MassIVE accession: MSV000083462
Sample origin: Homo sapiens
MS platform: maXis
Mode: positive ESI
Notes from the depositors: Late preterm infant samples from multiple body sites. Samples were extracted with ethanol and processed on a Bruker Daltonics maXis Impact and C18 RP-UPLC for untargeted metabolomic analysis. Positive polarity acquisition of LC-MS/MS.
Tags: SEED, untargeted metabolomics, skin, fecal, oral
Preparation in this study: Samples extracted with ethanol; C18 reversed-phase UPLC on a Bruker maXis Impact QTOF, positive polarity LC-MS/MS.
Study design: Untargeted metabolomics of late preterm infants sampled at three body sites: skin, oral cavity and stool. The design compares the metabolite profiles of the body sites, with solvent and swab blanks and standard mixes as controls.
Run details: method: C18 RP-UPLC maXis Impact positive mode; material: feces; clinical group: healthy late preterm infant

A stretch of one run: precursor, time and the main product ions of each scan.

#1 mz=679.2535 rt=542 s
87.044,36
99.081,31
108.086,29
115.075,31
117.091,71
157.123,32
175.134,59
233.174,27
337.105,427
338.108,98
365.136,1000
366.141,227
367.143,26
677.478,15

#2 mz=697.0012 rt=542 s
117.092,1000
157.103,752
157.123,435
175.132,785
186.124,374
233.173,547
389.249,694
447.291,901
505.333,881
563.377,723
621.419,332
693.456,530
694.460,490
695.471,382

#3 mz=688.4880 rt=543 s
115.075,257
117.091,1000
157.105,281
157.123,328
175.133,730
233.174,399
313.198,335
331.209,337
389.251,795
447.293,778
505.337,530
563.375,557
621.414,513
679.461,471

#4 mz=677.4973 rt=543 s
87.044,50
99.080,33
108.087,40
115.075,26
117.091,60
137.107,25
157.124,43
175.132,58
233.175,32
337.105,465
338.105,82
365.136,1000
366.139,174
367.145,14

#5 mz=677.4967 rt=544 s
79.067,19
87.044,31
99.081,29
108.086,41
115.075,27
117.090,46
157.122,47
175.134,45
233.170,18
337.105,474
338.107,74
365.136,1000
366.140,155
367.142,26

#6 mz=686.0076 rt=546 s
99.081,167
115.075,1000
117.091,340
157.122,173
175.132,252
331.210,188
387.232,317
389.253,238
445.277,283
447.289,341
505.336,263
563.377,209
621.415,237
679.461,173

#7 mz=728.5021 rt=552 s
117.091,45
175.132,37
447.295,42
505.335,43
563.376,30
621.424,39
679.462,26
724.970,68
725.495,220
725.834,256
726.168,139
726.503,75
726.837,35
728.500,1000

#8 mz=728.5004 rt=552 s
117.091,39
175.133,31
389.253,41
447.293,56
505.335,45
563.377,36
621.416,34
679.462,29
724.970,47
725.500,141
725.835,166
726.168,134
726.502,79
728.500,1000

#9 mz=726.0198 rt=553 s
117.091,874
157.103,357
175.133,752
186.124,434
233.175,446
331.206,332
389.253,565
447.291,941
505.338,815
563.379,770
621.419,592
679.461,488
723.392,454
724.469,1000

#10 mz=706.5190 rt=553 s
87.044,105
99.081,93
108.086,196
115.076,172
117.091,311
157.123,161
166.128,63
175.132,265
184.073,161
233.174,124
365.137,1000
366.139,167
702.954,102
703.455,84

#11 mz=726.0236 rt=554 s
117.091,1000
157.104,527
175.133,883
186.123,462
233.174,423
389.251,817
447.294,927
505.337,781
563.376,713
621.415,576
679.461,616
723.396,536
724.400,338
724.469,636

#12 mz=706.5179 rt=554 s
87.044,172
99.081,164
108.086,280
115.075,155
117.091,340
137.107,73
157.122,161
175.134,262
184.073,115
233.174,147
365.136,1000
366.139,146
702.959,114
703.461,86

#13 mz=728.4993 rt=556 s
117.091,40
175.132,31
337.104,34
389.253,37
447.293,42
505.332,42
563.377,35
621.416,27
679.461,25
725.498,100
725.831,105
726.168,74
726.500,39
728.500,1000

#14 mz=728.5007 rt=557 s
117.091,35
157.103,29
337.105,34
389.250,41
447.294,44
505.335,38
563.378,37
679.457,29
725.499,144
725.834,169
726.167,128
726.503,64
726.832,28
728.499,1000

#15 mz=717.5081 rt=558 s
99.081,339
115.075,868
117.091,1000
157.104,389
157.122,412
175.133,734
233.175,499
387.237,302
389.250,665
447.292,762
505.334,697
563.378,622
621.419,622
679.462,463

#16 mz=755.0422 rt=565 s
117.091,1000
157.104,481
157.121,406
175.133,682
186.124,389
233.175,422
331.209,229
389.250,737
447.292,872
505.336,943
563.376,622
621.422,517
679.460,432
737.504,351

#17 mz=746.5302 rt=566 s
115.076,388
117.091,1000
157.121,325
175.133,805
233.174,528
313.197,284
331.209,322
389.252,669
447.291,841
505.335,666
563.377,639
621.419,558
679.460,459
737.502,389

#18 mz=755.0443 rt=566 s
117.091,1000
157.104,390
175.133,823
186.124,426
233.175,509
313.198,375
331.208,321
389.251,736
447.293,990
505.335,896
563.377,785
621.419,681
679.459,526
737.501,571

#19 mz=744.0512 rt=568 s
115.075,554
117.090,1000
157.104,326
157.121,481
175.133,895
233.175,612
313.199,335
389.252,810
447.292,868
505.336,924
563.375,624
621.422,589
679.461,526
737.499,428

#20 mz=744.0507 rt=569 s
115.075,921
117.091,1000
157.122,489
175.133,890
233.174,604
387.235,455
389.250,714
447.293,878
505.335,762
563.376,759
621.417,663
679.459,561
737.500,430
742.494,410

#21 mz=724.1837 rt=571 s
117.090,758
175.132,447
380.244,433
389.250,406
409.266,602
438.290,431
447.295,571
467.312,462
496.329,514
505.338,482
554.371,493
563.374,626
621.418,454
721.490,1000

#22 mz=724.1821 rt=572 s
117.091,676
186.123,559
380.247,538
409.271,511
438.290,1000
438.792,476
447.293,895
467.309,692
496.331,625
505.331,656
525.350,600
621.419,690
679.457,643
721.494,657

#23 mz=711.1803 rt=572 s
99.080,277
108.086,622
115.075,268
117.091,764
137.108,376
157.122,343
166.127,439
175.133,721
233.175,313
262.252,799
365.138,1000
366.140,861
505.331,256
563.378,351

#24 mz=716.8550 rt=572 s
117.091,622
157.105,391
233.175,397
262.254,1000
380.247,445
389.253,517
409.269,578
438.288,779
447.290,524
467.311,683
496.329,418
505.337,451
563.378,443
621.422,452

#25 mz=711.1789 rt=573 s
87.044,265
99.079,303
108.086,722
115.075,343
117.091,719
137.107,484
157.123,356
166.127,234
175.132,683
233.175,357
262.253,377
365.137,1000
366.140,707
447.293,366

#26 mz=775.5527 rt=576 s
115.075,305
117.091,1000
157.123,419
175.133,822
184.072,232
186.124,254
233.176,393
389.252,433
447.291,661
505.336,672
563.378,416
621.423,354
679.460,417
737.499,269

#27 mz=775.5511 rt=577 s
99.080,340
117.091,1000
157.104,268
157.121,339
175.133,845
186.124,335
233.174,467
389.251,633
447.293,788
505.334,895
563.378,625
621.415,503
679.460,447
737.502,303

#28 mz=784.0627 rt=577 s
117.092,1000
157.103,375
157.122,422
175.133,706
186.124,457
233.176,411
389.251,705
447.292,814
505.336,699
563.376,641
564.380,278
621.417,765
679.459,446
737.500,352

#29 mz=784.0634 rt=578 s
99.081,303
117.091,960
157.103,380
157.121,344
175.133,829
186.123,458
233.174,495
389.251,686
447.293,1000
505.334,887
563.376,764
621.420,845
679.461,520
737.502,498

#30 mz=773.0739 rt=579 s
99.081,323
115.075,447
117.091,1000
157.121,362
175.132,848
186.124,331
233.175,367
389.251,818
447.293,912
505.334,702
563.376,615
621.420,524
679.460,548
737.503,485

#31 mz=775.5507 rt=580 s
115.075,526
117.091,1000
157.121,378
175.133,734
233.174,546
331.208,288
389.251,788
447.292,985
503.318,254
505.335,747
563.375,495
621.418,527
679.459,385
737.503,357

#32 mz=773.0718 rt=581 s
115.075,685
117.091,954
157.121,408
175.132,1000
233.175,465
331.209,384
389.251,845
447.293,896
505.333,780
563.377,671
621.419,704
679.460,533
737.500,424
771.516,435

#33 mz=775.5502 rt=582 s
115.075,680
117.090,1000
157.120,371
175.132,823
186.124,367
233.174,519
389.250,697
447.292,875
505.335,714
563.374,667
621.418,487
679.460,596
737.500,451
772.020,323

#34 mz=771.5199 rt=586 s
87.045,51
115.075,64
117.092,81
157.122,41
175.133,55
184.074,45
233.177,32
389.252,55
447.293,71
505.334,47
563.369,61
621.415,45
679.458,51
771.519,1000

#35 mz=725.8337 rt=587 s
117.091,84
175.133,68
389.252,74
409.268,80
438.287,112
438.795,73
447.295,74
467.308,108
496.333,94
525.352,66
554.377,55
621.420,79
679.458,72
725.835,1000

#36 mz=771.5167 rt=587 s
87.045,40
99.080,33
115.075,44
117.091,69
175.134,67
184.075,28
233.178,28
417.245,34
447.294,35
505.329,44
563.379,34
621.415,30
737.501,40
771.519,1000

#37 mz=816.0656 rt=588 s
117.091,65
175.133,38
389.251,54
447.292,81
448.297,26
505.333,64
563.376,56
621.418,58
634.580,30
679.461,53
737.504,29
795.542,26
814.555,53
816.065,1000

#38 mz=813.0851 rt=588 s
117.090,1000
157.104,479
157.122,355
175.133,844
186.124,565
233.174,469
389.251,625
447.293,954
505.336,824
563.379,855
621.421,773
679.458,665
737.505,503
795.544,396

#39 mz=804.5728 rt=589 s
117.090,1000
157.123,445
175.133,888
186.124,392
233.174,634
389.253,879
447.293,860
505.334,733
563.378,732
621.420,681
679.459,637
737.500,439
795.546,386
802.892,763

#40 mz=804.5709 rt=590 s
99.081,257
115.075,352
117.091,1000
157.122,417
175.133,725
233.175,466
389.251,614
447.292,689
505.336,593
563.378,597
621.419,578
679.460,443
737.503,391
802.893,335

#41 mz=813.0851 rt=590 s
115.074,398
117.091,1000
157.105,479
157.121,440
175.132,779
186.124,563
233.173,512
389.251,752
447.293,1000
505.333,933
563.376,854
621.420,835
679.461,753
737.504,633

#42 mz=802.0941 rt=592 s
115.075,442
117.091,1000
157.122,372
175.132,803
186.124,319
233.174,445
389.250,656
447.292,810
505.334,718
563.378,622
621.419,586
679.460,466
737.500,406
795.547,310

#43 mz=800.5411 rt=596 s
99.080,106
115.075,171
117.091,317
157.120,116
175.133,185
233.175,96
389.251,163
447.294,182
505.335,174
563.380,148
621.420,160
679.459,118
737.505,103
800.540,1000

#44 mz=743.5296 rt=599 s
117.093,75
245.227,70
250.253,120
262.253,1000
263.256,151
280.264,126
467.309,71
544.509,253
545.517,102
546.523,85
562.520,206
737.505,92
740.565,139
741.575,93

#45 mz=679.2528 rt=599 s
243.097,16
337.105,447
338.107,72
339.114,16
365.136,1000
366.140,189
367.141,35
676.485,14
677.495,15

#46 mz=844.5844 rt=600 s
117.091,47
157.123,35
175.132,40
186.125,33
233.176,31
389.252,50
447.294,66
505.335,64
563.375,55
621.416,49
679.457,58
737.500,41
795.545,35
844.584,1000

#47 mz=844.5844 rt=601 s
117.091,49
157.104,29
175.133,47
186.124,36
389.250,54
447.294,76
505.335,72
563.375,64
621.419,66
679.458,55
680.461,30
737.503,45
795.543,40
844.584,1000

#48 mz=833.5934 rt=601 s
117.091,963
157.103,440
157.122,571
175.131,1000
186.124,432
233.175,667
389.248,648
447.292,790
505.334,759
563.375,672
621.419,658
679.459,444
737.501,500
795.547,442

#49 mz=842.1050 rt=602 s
117.091,1000
157.104,386
157.121,409
175.133,728
186.125,517
233.175,465
389.252,660
447.292,881
505.334,700
563.378,775
621.418,696
679.461,669
737.505,534
795.547,412

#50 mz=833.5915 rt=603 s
115.075,394
117.091,1000
157.121,430
175.133,774
186.124,391
233.174,459
389.251,560
447.294,667
505.334,555
563.376,518
621.417,562
679.457,427
737.503,412
795.546,294

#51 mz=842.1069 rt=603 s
117.091,1000
157.103,584
157.122,500
175.132,900
186.124,716
233.174,572
389.251,741
447.292,880
505.334,897
563.376,878
621.419,896
679.462,998
737.501,731
795.546,463

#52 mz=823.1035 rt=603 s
87.044,323
99.081,342
101.094,85
108.086,640
115.075,542
117.091,1000
137.107,324
157.123,484
159.138,100
166.126,201
175.133,864
233.173,508
291.216,147
367.268,124

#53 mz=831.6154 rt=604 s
99.081,385
115.075,598
117.091,1000
157.121,475
175.132,923
186.124,374
233.174,487
389.251,635
447.293,824
505.335,712
563.377,587
621.417,601
679.461,551
737.503,499

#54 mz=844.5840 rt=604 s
117.091,63
157.105,28
157.120,26
175.132,35
186.124,39
389.250,57
447.294,66
505.335,72
563.377,74
621.418,73
679.461,59
737.503,50
795.544,32
844.583,1000

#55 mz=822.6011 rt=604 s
87.044,408
99.080,304
101.096,95
108.085,735
115.075,422
117.091,1000
137.107,338
157.122,614
166.129,213
175.133,842
233.174,576
291.217,127
367.266,140
425.310,113

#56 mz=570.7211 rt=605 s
138.091,69
155.079,64
174.072,108
203.092,64
204.090,83
232.112,58
247.043,56
249.064,109
389.255,68
447.289,76
505.334,67
563.372,50
568.488,112
570.720,1000

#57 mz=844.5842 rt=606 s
117.090,54
157.104,27
175.132,45
186.124,44
233.175,28
389.251,51
447.293,58
505.335,67
563.377,66
621.417,62
679.460,55
737.503,49
795.543,39
844.584,1000

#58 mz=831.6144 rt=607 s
115.075,363
117.090,754
157.122,288
175.133,654
233.174,357
389.252,447
447.293,472
505.336,486
563.375,375
621.420,357
679.463,387
737.504,380
829.560,924
830.063,1000

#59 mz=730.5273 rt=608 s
87.045,261
99.080,247
108.086,794
115.076,425
117.091,1000
137.107,572
157.123,358
166.128,305
175.133,656
233.176,427
389.249,275
505.334,240
563.381,325
621.417,251

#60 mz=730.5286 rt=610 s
87.044,219
99.081,270
108.086,750
115.075,456
117.091,1000
137.107,490
157.122,348
166.128,367
175.132,755
233.173,626
291.215,205
447.293,306
505.334,341
563.375,224

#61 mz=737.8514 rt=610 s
117.091,1000
175.132,722
186.124,561
233.174,586
389.250,740
409.267,790
411.363,611
438.290,880
447.294,832
467.307,734
496.330,685
505.333,662
563.375,612
679.459,574

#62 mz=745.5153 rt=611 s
117.091,119
389.250,101
409.267,179
438.286,183
447.291,130
467.310,157
496.332,150
505.337,96
525.349,100
525.855,96
621.419,114
679.461,144
737.504,133
745.517,1000

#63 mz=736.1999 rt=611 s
117.091,873
175.132,720
233.174,587
380.247,534
389.253,550
409.268,763
438.288,925
447.294,1000
467.310,775
496.331,736
505.334,707
525.351,477
563.377,502
679.460,477

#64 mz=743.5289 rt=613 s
117.091,803
186.124,526
389.249,540
409.266,625
438.288,858
447.292,771
467.310,829
496.330,716
505.332,727
525.350,571
563.375,626
621.419,564
679.464,696
737.502,1000

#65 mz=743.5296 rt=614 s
117.090,1000
175.133,772
380.247,657
409.267,814
438.288,843
447.293,940
467.308,950
467.812,538
496.332,795
505.335,716
563.376,622
621.417,656
679.460,763
737.505,758

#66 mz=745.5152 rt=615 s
117.091,115
380.246,129
389.251,125
409.267,187
438.290,158
447.293,157
467.308,191
496.331,162
505.334,102
525.352,149
554.375,116
621.419,109
737.505,131
745.514,1000

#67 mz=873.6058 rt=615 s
117.091,71
157.103,37
175.133,53
186.124,58
233.174,36
389.250,55
447.293,81
505.334,85
563.377,77
621.418,76
679.461,82
737.501,60
795.541,47
873.605,1000

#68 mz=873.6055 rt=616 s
117.091,74
157.104,46
175.133,65
186.123,67
389.252,68
447.293,85
505.335,88
563.376,75
621.421,77
679.459,81
737.503,69
795.546,52
853.585,38
873.605,1000

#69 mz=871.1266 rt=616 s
117.091,849
157.104,486
157.122,530
175.133,926
186.124,525
233.175,665
389.252,613
447.293,850
505.334,1000
563.377,905
621.419,864
679.461,907
737.503,763
795.545,448

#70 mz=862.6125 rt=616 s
115.074,448
117.091,1000
157.121,411
175.133,852
186.124,357
233.174,514
389.251,444
447.294,620
505.335,531
563.378,527
621.419,527
679.460,435
737.503,409
859.083,420

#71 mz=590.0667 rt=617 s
155.078,43
174.071,71
175.071,49
203.094,61
209.031,44
232.115,55
249.062,59
261.135,41
307.105,51
389.250,58
447.293,65
505.333,65
563.377,56
590.066,1000

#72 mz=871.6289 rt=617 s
117.091,1000
157.104,437
157.122,536
175.133,746
186.123,481
233.174,455
389.252,646
447.295,784
505.334,906
563.376,883
621.419,936
679.462,813
737.504,645
795.545,535

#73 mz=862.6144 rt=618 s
115.075,405
117.091,1000
157.122,439
175.132,931
233.174,515
389.250,514
447.292,675
505.335,667
563.376,510
621.419,546
679.462,442
737.504,478
859.085,423
859.589,401

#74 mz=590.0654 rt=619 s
117.091,45
174.072,140
203.093,70
204.091,40
232.114,71
247.049,40
249.061,59
305.175,41
307.105,41
389.249,67
447.295,100
505.330,59
563.382,55
590.066,1000

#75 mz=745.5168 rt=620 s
117.091,150
380.247,131
389.252,126
409.269,224
438.288,196
447.293,153
467.309,218
496.333,142
525.352,167
563.376,105
621.421,109
679.462,122
737.503,167
745.516,1000

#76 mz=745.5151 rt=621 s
117.091,157
380.246,145
389.254,131
409.268,119
438.289,227
447.293,142
467.313,163
496.331,175
505.335,146
525.347,128
621.420,117
679.459,142
737.504,152
745.515,1000

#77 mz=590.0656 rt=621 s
117.092,63
155.080,70
174.071,132
175.069,69
203.095,84
232.112,67
261.133,63
333.205,109
365.145,59
409.267,74
447.291,88
505.332,110
563.375,90
590.064,1000

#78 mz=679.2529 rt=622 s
280.264,20
337.104,410
338.109,121
339.113,10
365.136,1000
366.140,211
367.140,24
435.279,26
590.477,20
591.477,13
659.501,11
664.622,22
677.509,236

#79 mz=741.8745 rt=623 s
117.090,782
380.245,539
389.249,538
409.268,743
409.770,492
438.287,833
447.293,728
467.309,1000
496.330,837
505.334,620
525.352,549
621.421,515
679.458,514
737.503,617

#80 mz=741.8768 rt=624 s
117.091,1000
380.248,723
389.253,815
409.266,878
438.289,929
447.293,987
467.308,955
467.812,585
496.332,772
505.333,653
525.352,603
621.418,736
679.462,603
737.501,845

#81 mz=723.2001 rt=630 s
87.045,423
99.081,182
108.086,334
115.075,308
117.091,1000
137.106,156
157.122,266
175.133,663
233.174,303
299.258,352
300.268,89
483.297,210
523.469,172
524.475,118

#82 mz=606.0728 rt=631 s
117.088,338
155.077,608
174.071,1000
175.070,475
203.093,822
204.091,525
232.112,798
233.112,344
249.063,704
261.134,720
319.185,708
323.255,405
389.248,322
563.378,350

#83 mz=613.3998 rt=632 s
174.072,647
203.092,409
204.091,330
209.032,333
232.114,470
249.061,544
307.104,391
365.147,317
423.190,272
563.376,329
597.312,299
609.753,280
610.085,1000
610.415,507

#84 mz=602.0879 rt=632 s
117.090,564
233.174,370
319.187,610
323.254,618
331.210,366
380.245,352
389.252,906
409.263,346
438.285,436
447.290,1000
467.306,583
496.329,319
505.337,714
563.377,365

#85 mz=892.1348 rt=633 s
115.074,405
117.091,1000
157.103,323
175.133,745
186.123,388
233.174,555
389.250,375
447.293,522
505.332,434
563.376,431
621.418,430
679.461,504
737.498,320
795.546,341

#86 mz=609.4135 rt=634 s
117.090,75
155.079,56
174.072,139
203.092,113
232.114,102
249.062,94
261.135,48
331.207,52
389.253,77
447.295,92
505.330,63
563.375,102
606.517,71
609.413,1000

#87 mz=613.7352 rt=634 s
174.072,548
175.070,310
203.094,529
232.112,339
247.047,330
249.063,409
261.135,344
307.102,332
389.248,312
505.329,356
563.378,425
610.084,476
610.417,1000
610.754,320

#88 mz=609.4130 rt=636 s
99.082,61
117.091,88
174.074,119
203.093,80
232.114,106
249.061,95
261.133,51
307.106,53
389.250,101
409.268,51
447.289,109
505.336,88
563.379,74
609.414,1000

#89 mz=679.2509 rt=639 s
243.100,18
337.036,17
337.105,529
338.109,94
365.136,1000
366.074,13
366.139,206
367.140,26
677.492,28

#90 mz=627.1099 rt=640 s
115.075,152
174.072,232
261.134,175
317.172,1000
389.252,173
409.269,170
447.295,282
467.307,230
496.331,166
505.337,194
563.374,241
621.418,299
624.036,301
625.498,240

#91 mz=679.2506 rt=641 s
115.966,12
171.112,12
243.099,13
337.104,585
338.106,96
365.024,14
365.135,1000
366.139,286
367.143,29
677.506,24
